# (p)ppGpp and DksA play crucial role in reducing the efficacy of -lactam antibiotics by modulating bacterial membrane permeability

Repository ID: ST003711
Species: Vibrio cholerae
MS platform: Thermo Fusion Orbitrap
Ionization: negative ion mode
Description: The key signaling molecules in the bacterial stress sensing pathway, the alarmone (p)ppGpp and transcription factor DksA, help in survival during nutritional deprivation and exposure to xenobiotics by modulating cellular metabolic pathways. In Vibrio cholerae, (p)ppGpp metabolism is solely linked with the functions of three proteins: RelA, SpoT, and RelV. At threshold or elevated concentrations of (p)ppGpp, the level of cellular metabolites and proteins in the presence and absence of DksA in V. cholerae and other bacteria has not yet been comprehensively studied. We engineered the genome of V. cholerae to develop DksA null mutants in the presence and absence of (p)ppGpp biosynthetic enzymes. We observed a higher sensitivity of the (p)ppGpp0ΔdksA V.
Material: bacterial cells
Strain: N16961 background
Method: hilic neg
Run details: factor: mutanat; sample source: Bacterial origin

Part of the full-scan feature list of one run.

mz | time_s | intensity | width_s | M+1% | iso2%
604.7827 | 615 | 4.5e3 | 67 | - | -
167.0713 | 615 | 4.4e3 | 42 | - | -
180.8399 | 616 | 9.1e3 | 41 | - | -
490.9148 | 618 | 9.7e3 | 85 | - | -
630.8200 | 620 | 7.0e3 | 32 | - | -
302.7807 | 620 | 4.5e3 | 25 | - | -
90.9356 | 624 | 6.5e3 | 126 | - | -
476.8816 | 624 | 4.9e3 | 46 | - | -
386.7814 | 625 | 5.4e3 | 18 | - | -
338.7755 | 625 | 4.9e3 | 34 | - | -
121.0405 | 627 | 5.0e3 | 27 | - | -
352.8678 | 629 | 6.6e3 | 27 | - | -
123.0198 | 629 | 5.3e3 | 28 | - | -
378.8647 | 629 | 5.2e3 | 44 | - | -
470.7899 | 629 | 4.5e3 | 34 | - | -
134.0471 | 631 | 3.9e4 | 53 | - | -
143.0712 | 631 | 3.5e4 | 127 | - | -
508.8007 | 631 | 4.6e3 | 28 | - | -
120.0565 | 631 | 4.6e3 | 16 | - | -
180.8399 | 634 | 7.3e3 | 42 | - | -
176.9810 | 634 | 4.8e3 | 9 | - | -
640.7201 | 634 | 4.8e3 | 58 | - | -
612.7957 | 634 | 4.6e3 | 53 | - | -
297.1532 | 636 | 1.6e4 | 394 | - | -
334.8384 | 636 | 1.1e4 | 205 | - | -
492.8554 | 636 | 6.3e3 | 37 | - | -
153.0304 | 636 | 6.1e3 | 253 | - | -
530.7925 | 636 | 5.8e3 | 85 | - | -
222.7911 | 636 | 5.0e3 | 46 | - | -
664.7646 | 636 | 4.6e3 | 39 | - | -
94.0296 | 636 | 4.4e3 | 39 | - | -
123.0279 | 638 | 5.3e3 | 41 | - | -
136.9414 | 638 | 4.4e3 | 92 | - | -
254.8907 | 639 | 6.5e3 | 143 | - | -
590.7487 | 639 | 5.1e3 | 21 | - | -
304.8562 | 639 | 4.6e3 | 58 | - | -
264.9137 | 639 | 4.5e3 | 67 | - | -
320.7469 | 639 | 4.5e3 | 57 | - | -
269.2124 | 641 | 2.4e4 | 747 | - | -
131.0348 | 641 | 6.3e3 | 96 | - | -
458.7998 | 641 | 5.8e3 | 99 | - | -
502.7242 | 641 | 4.8e3 | 21 | - | -
116.0715 | 643 | 1.4e4 | 753 | - | -
338.8935 | 643 | 5.0e3 | 35 | - | -
136.0515 | 643 | 4.5e3 | 96 | - | -
172.0628 | 643 | 4.4e3 | 25 | - | -
362.8201 | 645 | 9.1e3 | 463 | - | -
134.0358 | 647 | 4.6e3 | 41 | - | -
123.0198 | 652 | 5.2e3 | 21 | - | -
123.0086 | 652 | 5.1e3 | 42 | - | -
140.0352 | 652 | 4.8e3 | 14 | - | -
113.0606 | 654 | 5.2e3 | 214 | - | -
404.8124 | 654 | 5.2e3 | 55 | - | -
388.9129 | 654 | 4.9e3 | 32 | - | -
248.8688 | 654 | 4.4e3 | 94 | - | -
132.0201 | 655 | 5.7e3 | 21 | - | -
125.8999 | 655 | 5.2e3 | 81 | - | -
119.9468 | 655 | 4.7e3 | 30 | - | -
444.9413 | 655 | 4.4e3 | 42 | - | -
370.8334 | 657 | 1.8e4 | 751 | - | -
155.0461 | 657 | 5.4e3 | 32 | - | -
482.7610 | 657 | 4.6e3 | 25 | - | -
228.0082 | 659 | 4.7e3 | 67 | - | -
271.2281 | 659 | 4.7e3 | 27 | - | -
164.0352 | 659 | 4.7e3 | 34 | - | -
172.1059 | 659 | 4.7e3 | 90 | - | -
185.1183 | 661 | 1.5e4 | 747 | - | -
662.7672 | 662 | 6.9e3 | 37 | - | -
173.0818 | 662 | 4.8e3 | 34 | - | -
622.7501 | 662 | 4.7e3 | 12 | - | -
312.9269 | 664 | 5.7e3 | 191 | - | -
384.7839 | 664 | 4.6e3 | 71 | - | -
392.7971 | 666 | 6.1e3 | 226 | - | -
114.0559 | 666 | 4.4e3 | 122 | - | -
546.8239 | 668 | 4.6e3 | 18 | - | -
180.8400 | 671 | 8.0e3 | 59 | - | -
326.1879 | 671 | 6.2e3 | 209 | - | -
322.7442 | 671 | 6.0e3 | 69 | - | -
338.7755 | 671 | 5.0e3 | 55 | - | -
158.0902 | 671 | 4.5e3 | 53 | - | -
240.7982 | 671 | 4.5e3 | 41 | - | -
574.8399 | 673 | 5.3e3 | 44 | - | -
86.0245 | 673 | 4.8e3 | 16 | - | -
177.0920 | 673 | 4.7e3 | 55 | - | -
306.8353 | 673 | 4.4e3 | 65 | - | -
87.0198 | 675 | 4.7e3 | 46 | - | -
372.8312 | 675 | 4.4e3 | 64 | - | -
370.8907 | 678 | 8.3e3 | 67 | - | -
408.7710 | 678 | 6.5e3 | 134 | - | -
506.7480 | 678 | 5.7e3 | 55 | - | -
326.1108 | 678 | 5.5e3 | 250 | - | -
147.0297 | 678 | 5.0e3 | 67 | - | -
241.1810 | 680 | 6.8e3 | 101 | - | -
112.8969 | 680 | 4.7e3 | 28 | - | -
215.0328 | 682 | 5.6e3 | 103 | - | -
295.2029 | 682 | 4.6e3 | 23 | - | -
566.7695 | 684 | 5.0e3 | 71 | - | -
390.2946 | 684 | 4.7e3 | 25 | - | -
134.9436 | 685 | 4.0e4 | 12 | - | -
134.0471 | 685 | 3.7e4 | 12 | - | -
129.0556 | 685 | 3.5e4 | 34 | - | -
272.8381 | 685 | 6.9e3 | 59 | - | -
522.7795 | 687 | 6.5e3 | 214 | - | -
490.8574 | 689 | 1.3e4 | 692 | - | -
236.9714 | 689 | 6.4e3 | 119 | - | -
378.9045 | 691 | 6.4e3 | 257 | - | -
143.9784 | 691 | 5.4e3 | 161 | - | -
101.0242 | 692 | 4.4e4 | 213 | - | -
572.8605 | 694 | 1.0e4 | 189 | - | -
428.8569 | 694 | 5.5e3 | 159 | - | -
99.0450 | 694 | 5.0e3 | 16 | - | -
544.7406 | 694 | 4.6e3 | 50 | - | -
564.8472 | 696 | 5.0e3 | 18 | - | -
120.9276 | 696 | 4.7e3 | 81 | - | -
110.8992 | 698 | 3.4e4 | 7 | - | -
117.9546 | 698 | 4.7e3 | 130 | - | -
120.0565 | 698 | 4.7e3 | 71 | - | -
278.9867 | 698 | 4.5e3 | 71 | - | -
296.9013 | 699 | 1.3e4 | 701 | - | -
622.7494 | 699 | 5.1e3 | 39 | - | -
213.1860 | 699 | 4.4e3 | 154 | - | -
125.9001 | 701 | 6.7e3 | 50 | - | -
123.0086 | 701 | 4.6e3 | 94 | - | -
404.8123 | 701 | 4.6e3 | 53 | - | -
127.0011 | 703 | 3.8e4 | 20 | - | -
604.7829 | 703 | 5.7e3 | 36 | - | -
664.7649 | 703 | 5.2e3 | 43 | - | -
526.7690 | 705 | 7.3e3 | 73 | - | -
164.0208 | 705 | 6.0e3 | 484 | - | -
112.0231 | 705 | 4.4e3 | 78 | - | -
372.8125 | 707 | 6.9e3 | 16 | - | -
506.8055 | 707 | 6.5e3 | 25 | - | -
220.7929 | 707 | 4.9e3 | 82 | - | -
304.7730 | 707 | 4.8e3 | 36 | - | -
492.8555 | 708 | 5.2e3 | 82 | - | -
130.9571 | 708 | 5.1e3 | 105 | - | -
630.8198 | 708 | 4.6e3 | 37 | - | -
482.7610 | 708 | 4.5e3 | 76 | - | -
221.0668 | 714 | 5.5e3 | 43 | - | -
172.1059 | 714 | 4.4e3 | 89 | - | -
143.9784 | 716 | 4.6e3 | 23 | - | -
94.0296 | 716 | 4.4e3 | 80 | - | -
151.0511 | 717 | 5.1e3 | 82 | - | -
410.7688 | 717 | 4.6e3 | 39 | - | -
143.0712 | 719 | 3.3e4 | 9 | - | -
129.0555 | 719 | 3.1e4 | 7 | 11 | -
338.7755 | 719 | 5.3e3 | 52 | - | -
127.0011 | 721 | 3.8e4 | 20 | - | -
135.0310 | 721 | 5.4e3 | 48 | - | -
134.0471 | 725 | 3.8e4 | 45 | - | -
624.7466 | 725 | 5.5e3 | 48 | - | -
390.2946 | 725 | 5.0e3 | 45 | - | -
129.0555 | 726 | 3.9e4 | 11 | 8 | -
75.0086 | 726 | 2.7e4 | 269 | - | -
558.8924 | 726 | 6.2e3 | 87 | - | -
108.0202 | 726 | 5.9e3 | 174 | - | -
348.7863 | 726 | 5.2e3 | 133 | - | -
143.0712 | 728 | 3.8e4 | 113 | - | -
99.0198 | 728 | 5.5e3 | 46 | - | -
686.8116 | 728 | 5.2e3 | 78 | - | -
101.0242 | 730 | 4.0e4 | 25 | - | -
346.8460 | 730 | 7.3e3 | 382 | - | -
622.7493 | 730 | 4.8e3 | 11 | - | -
402.7557 | 730 | 4.7e3 | 55 | - | -
102.9566 | 730 | 4.4e3 | 135 | - | -
134.9444 | 732 | 6.4e3 | 157 | - | -
352.2132 | 733 | 5.1e3 | 57 | - | -
272.9135 | 735 | 5.9e3 | 249 | - | -
183.1026 | 735 | 5.0e3 | 142 | - | -
392.7971 | 735 | 4.4e3 | 34 | - | -
129.0555 | 737 | 3.3e4 | 11 | - | -
326.1109 | 737 | 4.8e3 | 98 | - | -
157.0517 | 737 | 4.6e3 | 36 | - | -
211.1340 | 739 | 5.1e3 | 69 | - | -
526.8344 | 740 | 4.9e3 | 11 | - | -
194.9556 | 740 | 4.8e3 | 60 | - | -
306.8535 | 740 | 4.5e3 | 99 | - | -
127.0011 | 742 | 3.8e4 | 26 | - | -
378.9045 | 742 | 6.2e3 | 30 | - | -
372.8312 | 742 | 5.2e3 | 80 | - | -
378.8647 | 744 | 6.0e3 | 78 | - | -
136.0515 | 744 | 5.8e3 | 99 | - | -
484.7585 | 744 | 4.8e3 | 18 | - | -
376.9637 | 744 | 4.4e3 | 33 | - | -
176.9810 | 746 | 6.3e3 | 80 | - | -
280.9274 | 746 | 5.1e3 | 42 | - | -
298.8806 | 748 | 4.6e3 | 57 | - | -
482.8442 | 749 | 9.8e3 | 134 | - | -
380.8895 | 749 | 5.1e3 | 193 | - | -
132.0202 | 749 | 4.7e3 | 144 | - | -
590.8327 | 749 | 4.4e3 | 53 | - | -
604.7827 | 751 | 4.8e3 | 32 | - | -
141.0555 | 751 | 4.5e3 | 7 | - | -
406.9496 | 751 | 4.4e3 | 25 | - | -
546.8242 | 753 | 5.2e3 | 14 | - | -
280.8876 | 755 | 7.7e3 | 166 | - | -
180.8400 | 755 | 7.3e3 | 62 | - | -
686.8117 | 755 | 4.5e3 | 37 | - | -
129.0556 | 756 | 3.5e4 | 25 | - | -
215.0328 | 756 | 5.8e3 | 41 | - | -
